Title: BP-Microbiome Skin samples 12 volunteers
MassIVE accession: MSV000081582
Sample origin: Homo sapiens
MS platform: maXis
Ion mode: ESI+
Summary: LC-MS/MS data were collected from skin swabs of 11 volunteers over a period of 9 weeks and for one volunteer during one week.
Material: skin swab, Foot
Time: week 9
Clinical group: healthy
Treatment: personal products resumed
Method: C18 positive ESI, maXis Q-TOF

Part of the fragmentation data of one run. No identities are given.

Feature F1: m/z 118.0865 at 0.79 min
Dominant (>30%):
118.0867
Minor (<5%):
95.0315

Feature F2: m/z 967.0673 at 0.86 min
Dominant (>30%):
922.0125
Intermediate (5-30%):
173.0862 210.0472 233.0814 234.9578 248.0303 458.9241 514.8684 537.9180 682.9546 783.5861 831.8466 869.7488 923.0084

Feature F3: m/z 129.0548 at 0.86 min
Dominant (>30%):
98.5115

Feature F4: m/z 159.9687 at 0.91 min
Dominant (>30%):
97.9712 102.9735 113.9613 143.1030 159.9674
Intermediate (5-30%):
90.9504 125.9860
Minor (<5%):
121.0965

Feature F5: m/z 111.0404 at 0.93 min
Dominant (>30%):
75.0663 77.9966 79.0217 87.0041 92.0113 96.0107 97.0262 99.0092 111.0426

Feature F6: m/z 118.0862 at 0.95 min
Dominant (>30%):
118.0872
Intermediate (5-30%):
98.9844

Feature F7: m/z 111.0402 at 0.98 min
Dominant (>30%):
79.0182 87.0049 96.0107 97.0145
Intermediate (5-30%):
98.8520 99.0103 101.1160

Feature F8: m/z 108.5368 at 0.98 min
Dominant (>30%):
90.9447 91.0547 96.0068 98.9132

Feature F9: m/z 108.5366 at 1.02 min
Dominant (>30%):
87.0015 90.9466 95.0140
Intermediate (5-30%):
96.0068 98.8559

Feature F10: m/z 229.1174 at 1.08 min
Dominant (>30%):
84.0472 130.0480 159.9695 169.0509 181.9504 183.1146 183.1337 184.1171 204.9700 211.1047 212.2048
Intermediate (5-30%):
115.0828 168.0521

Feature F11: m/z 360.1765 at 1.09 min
Dominant (>30%):
153.9946 163.0748 164.0814 165.0734 226.8592 276.9214 314.0689 319.0311 323.7997 331.2069 332.2243 341.2454 344.1748 350.0674

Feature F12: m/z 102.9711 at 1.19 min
Dominant (>30%):
85.0325 88.0214

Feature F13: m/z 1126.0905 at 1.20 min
Dominant (>30%):
188.0757 205.0989 205.1352 249.0571 296.1500 481.1531 700.9376 828.3415 1081.5277
Intermediate (5-30%):
586.8840 631.7766 798.8178 923.0145 974.3849

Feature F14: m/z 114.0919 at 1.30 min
Dominant (>30%):
114.0928
Intermediate (5-30%):
98.5398

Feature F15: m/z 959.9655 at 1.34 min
Dominant (>30%):
249.0677 669.6943 959.9606
Intermediate (5-30%):
401.4867 403.0895 607.8535 641.9354 685.5756 735.9479 751.9431 855.6250 910.9960 924.8667 957.9979

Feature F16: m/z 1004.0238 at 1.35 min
Dominant (>30%):
943.9866
Intermediate (5-30%):
250.0632 370.1422 454.0611 459.9597 515.9562 715.4486 837.5557 871.4677 896.1051 913.3436 918.7405 944.9886 971.1423

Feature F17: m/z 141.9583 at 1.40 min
Dominant (>30%):
106.9427 106.9703 123.9637 125.0942
Intermediate (5-30%):
113.0911 124.9884

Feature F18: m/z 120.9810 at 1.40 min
Dominant (>30%):
84.9592 88.0244 97.0282 102.9706 105.0659 111.0372

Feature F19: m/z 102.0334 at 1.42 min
Dominant (>30%):
79.0192 88.0232 97.0292 100.0295
Intermediate (5-30%):
100.0931

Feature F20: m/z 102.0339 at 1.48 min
Dominant (>30%):
79.0164 84.9573 88.0252 97.0306

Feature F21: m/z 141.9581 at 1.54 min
Dominant (>30%):
102.9715 118.0468 125.0973
Intermediate (5-30%):
106.9468 113.9595 125.9749

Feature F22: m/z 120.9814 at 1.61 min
Dominant (>30%):
101.9613 102.9694 103.0501

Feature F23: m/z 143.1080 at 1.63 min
Dominant (>30%):
84.9609 95.0934 97.0634 107.0870 111.0337 125.0944 143.1046
Intermediate (5-30%):
97.1026

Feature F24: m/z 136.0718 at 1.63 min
Dominant (>30%):
112.0281 117.9322
Intermediate (5-30%):
117.2144

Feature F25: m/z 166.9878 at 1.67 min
Dominant (>30%):
84.9573 88.9294 89.0588 95.0857 121.1053 124.0877 125.0551 130.9678 143.9652 144.9603 148.9783 149.0955 151.0999 154.9706

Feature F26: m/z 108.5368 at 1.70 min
Dominant (>30%):
87.0034 96.0102 99.1011
Intermediate (5-30%):
98.8578 98.9705

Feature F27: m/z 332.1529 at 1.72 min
Dominant (>30%):
103.0542 129.0615 149.0613 150.0582 298.1684 299.8734
Intermediate (5-30%):
80.9490 145.9830 170.0527 244.8876 248.8920 266.9172 267.0602 316.1263

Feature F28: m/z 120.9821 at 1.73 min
Dominant (>30%):
84.9581 88.0225 97.0262 99.0398 102.9735
Intermediate (5-30%):
91.0395

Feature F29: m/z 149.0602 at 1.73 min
Dominant (>30%):
113.9595 129.9891 131.9273 131.9707 149.0636

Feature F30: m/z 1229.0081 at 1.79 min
Dominant (>30%):
311.1482 330.9032 366.1333 563.0137 654.6649 760.9586 922.4979 944.0325 981.9761 1042.5804 1049.1185 1113.8787 1124.6394 1229.0189

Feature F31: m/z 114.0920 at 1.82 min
Dominant (>30%):
114.0922
Intermediate (5-30%):
96.0788

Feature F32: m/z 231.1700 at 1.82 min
Dominant (>30%):
117.0789 132.1032 178.9888 231.1737
Intermediate (5-30%):
144.9424

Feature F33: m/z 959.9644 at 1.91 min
Dominant (>30%):
412.8785 551.8806 665.8770 736.9833 865.7430 957.9932 959.9533
Intermediate (5-30%):
353.0492 605.6398 671.0321 713.9601 736.1417 769.5151 820.9598

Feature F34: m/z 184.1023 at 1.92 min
Dominant (>30%):
97.9691 114.9655 125.0595 141.9592 159.9710
Intermediate (5-30%):
96.1334 102.9472 107.0475 133.0302 144.0010 154.9903 155.0646 160.9769 177.9743

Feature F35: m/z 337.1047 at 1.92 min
Dominant (>30%):
123.0446 211.1058 223.0934 259.0129 278.1202 294.1826 295.2747 295.3021 297.0777 319.2868
Intermediate (5-30%):
189.9139 313.0375

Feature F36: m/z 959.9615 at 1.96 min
Dominant (>30%):
129.0524 204.0829 210.8921 288.7727 290.9760 324.0321 327.0306 393.7842 463.9371 560.6903 725.2009 739.4730 831.0951 959.9584

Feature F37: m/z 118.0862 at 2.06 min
Dominant (>30%):
118.0879
Intermediate (5-30%):
94.9752 100.0249

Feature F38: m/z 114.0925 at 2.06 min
Dominant (>30%):
114.0931
Intermediate (5-30%):
82.5377
Minor (<5%):
97.0653

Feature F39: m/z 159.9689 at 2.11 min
Dominant (>30%):
97.9693 130.9631 132.0848 135.9672 159.9704
Intermediate (5-30%):
113.9594

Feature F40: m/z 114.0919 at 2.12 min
Dominant (>30%):
114.0913
Intermediate (5-30%):
97.0614

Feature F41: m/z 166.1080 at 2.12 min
Dominant (>30%):
84.9590 143.9746 144.0008 147.0825 148.9691 151.0972

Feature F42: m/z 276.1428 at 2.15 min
Dominant (>30%):
101.0300 116.0346 127.1444 162.0459 177.0049 188.0695 202.0867 206.1042 225.1140 235.9704 243.1267 243.1485 261.1705 276.1412

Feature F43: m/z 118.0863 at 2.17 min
Dominant (>30%):
118.0862
Intermediate (5-30%):
107.5166

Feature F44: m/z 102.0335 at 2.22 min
Dominant (>30%):
78.6246 88.0243 90.5255 93.1475 97.0301 99.5309 100.5310
Intermediate (5-30%):
90.5791

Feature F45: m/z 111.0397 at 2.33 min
Dominant (>30%):
82.0237 84.9554 87.0033 96.0183 97.0281 99.0147 105.0168
Intermediate (5-30%):
90.9010 100.0204

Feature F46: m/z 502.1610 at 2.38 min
Dominant (>30%):
169.0457 262.1641 314.1992 410.1361 502.1661
Intermediate (5-30%):
136.0762 140.0776 185.0796 226.1112 286.1572 328.2576 387.0204 393.2163 490.5999

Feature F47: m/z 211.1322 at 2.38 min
Dominant (>30%):
145.0572 149.0614 153.0880 175.0967 194.9437 195.1380 211.1288
Intermediate (5-30%):
170.9533 190.2181 195.9497 196.0583

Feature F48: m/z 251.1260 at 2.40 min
Dominant (>30%):
174.0813 190.9233 197.0867 217.1033 232.9325 233.1176 251.1286
Intermediate (5-30%):
121.0417 163.0161 173.0782 215.0871 216.0152 236.1016 236.1963

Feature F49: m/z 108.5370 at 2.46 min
Dominant (>30%):
86.0087 87.0052 96.0107 98.0176
Intermediate (5-30%):
90.0936 98.9093 98.9330

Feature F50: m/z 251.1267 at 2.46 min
Dominant (>30%):
163.1457 175.0480 180.9196 215.1340 217.1066 222.1058 233.1558
Intermediate (5-30%):
171.0080 204.9359

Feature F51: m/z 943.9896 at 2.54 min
Dominant (>30%):
943.9914
Intermediate (5-30%):
271.0185 273.0777 273.1335 319.0490 351.2177 361.1446 367.1382 415.1518 579.1558 622.0753 757.1959 837.9293 941.0052

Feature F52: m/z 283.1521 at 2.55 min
Dominant (>30%):
97.0693 131.0816 139.0490 189.1723 201.0528 213.1267 217.0099 241.0144 243.0556 260.0250 267.1283 267.1901
Intermediate (5-30%):
224.0951 280.9121

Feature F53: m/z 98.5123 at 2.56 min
Dominant (>30%):
87.0015 88.0243 90.5186 98.5125
Intermediate (5-30%):
88.1306

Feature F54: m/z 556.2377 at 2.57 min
Dominant (>30%):
120.0595 175.0847 181.0505 347.1465 348.1702 357.1323
Intermediate (5-30%):
243.1050 283.1268 287.0760 396.2021 465.0210 500.6104 540.2809 550.9794

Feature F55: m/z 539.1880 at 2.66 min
Dominant (>30%):
539.1865
Intermediate (5-30%):
163.0737 189.0957 203.1441 235.0949 237.1109 268.0909 359.1263 414.1317 423.0919 450.2565 462.9616 481.9905 500.1527

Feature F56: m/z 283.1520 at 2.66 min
Dominant (>30%):
101.0660 115.0871 176.1095 184.1074 187.1517 248.1304 283.1514
Intermediate (5-30%):
207.1015 217.0070 235.1223 265.1598 267.1706

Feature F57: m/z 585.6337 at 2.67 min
Dominant (>30%):
86.0953 117.0897 129.1022 183.1161 199.0929 267.1186 343.1172 344.1085 351.1395 351.1916 422.6667 438.2399 557.3019 585.6315

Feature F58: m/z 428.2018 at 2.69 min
Dominant (>30%):
104.1128 120.9915 184.0756 312.1588 386.2309 428.2068
Intermediate (5-30%):
203.1043 242.1049 243.0059 265.0884 267.0502 295.1551 359.2354 423.8648

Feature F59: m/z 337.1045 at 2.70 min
Dominant (>30%):
95.0837 125.0328 175.8062 189.1175 202.1196 205.1009 220.1163 243.1485 260.0537 281.0419 296.8584 321.1793 321.3289 335.2094

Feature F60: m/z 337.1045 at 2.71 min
Dominant (>30%):
244.1072 245.1582 306.1156 318.0341 337.1083
Intermediate (5-30%):
145.0477 251.7413 257.0426 303.3013 311.0709 312.8757 319.2867 320.2892 335.2166
